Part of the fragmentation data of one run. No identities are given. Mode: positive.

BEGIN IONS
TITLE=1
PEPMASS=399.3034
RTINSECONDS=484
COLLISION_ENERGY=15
381.293 100
213.055 56
382.296 35
157.065 16
399.303 10
155.029 8
383.290 7
214.060 7
147.020 6
383.302 6
END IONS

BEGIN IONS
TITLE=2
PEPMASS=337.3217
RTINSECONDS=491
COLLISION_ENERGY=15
337.322 100
319.310 1
308.069 1
172.140 1
284.162 1
79.056 1
158.121 1
325.009 1
257.124 1
69.044 1
END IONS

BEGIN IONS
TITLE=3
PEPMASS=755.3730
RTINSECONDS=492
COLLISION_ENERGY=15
283.072 100
221.077 23
751.111 23
680.333 16
747.691 16
618.042 15
134.046 15
746.879 13
746.853 13
687.688 13
END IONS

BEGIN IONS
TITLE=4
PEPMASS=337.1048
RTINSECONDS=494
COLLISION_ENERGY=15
337.104 100
73.089 25
251.813 24
212.076 24
56.934 24
310.019 21
140.983 21
264.928 21
192.811 20
106.050 20
END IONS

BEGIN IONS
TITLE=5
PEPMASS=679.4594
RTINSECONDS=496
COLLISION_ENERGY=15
679.460 100
66.971 3
436.228 3
667.906 2
357.929 2
651.825 2
256.159 2
191.086 1
301.909 1
190.088 1
END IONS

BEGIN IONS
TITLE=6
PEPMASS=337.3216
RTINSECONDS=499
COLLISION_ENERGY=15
337.322 100
94.900 1
196.823 1
74.037 1
186.977 1
176.868 1
189.966 1
211.105 1
113.014 1
185.073 1
END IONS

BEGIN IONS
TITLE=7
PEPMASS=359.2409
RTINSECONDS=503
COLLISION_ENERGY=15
359.241 100
END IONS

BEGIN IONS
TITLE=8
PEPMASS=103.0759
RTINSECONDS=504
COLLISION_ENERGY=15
70.190 100
54.516 88
66.483 61
77.487 43
83.109 37
END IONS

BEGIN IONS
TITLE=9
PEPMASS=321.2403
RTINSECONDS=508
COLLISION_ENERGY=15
321.240 100
95.061 17
281.046 17
209.116 17
303.225 14
267.002 14
281.055 13
112.047 11
111.046 11
265.020 9
END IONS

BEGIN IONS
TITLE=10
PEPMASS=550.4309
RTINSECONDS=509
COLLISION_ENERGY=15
550.431 100
418.335 68
149.045 33
400.325 21
215.092 20
177.077 20
382.313 18
121.015 17
401.328 15
419.336 15
END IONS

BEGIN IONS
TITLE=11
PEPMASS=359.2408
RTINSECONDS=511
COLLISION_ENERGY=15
359.241 100
70.995 1
76.080 1
105.072 1
213.844 1
113.869 1
198.124 1
162.092 1
162.056 1
202.196 1
END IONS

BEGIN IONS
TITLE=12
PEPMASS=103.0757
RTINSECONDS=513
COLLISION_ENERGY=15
58.967 100
END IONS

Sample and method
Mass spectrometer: Waters SYNAPT G2-S
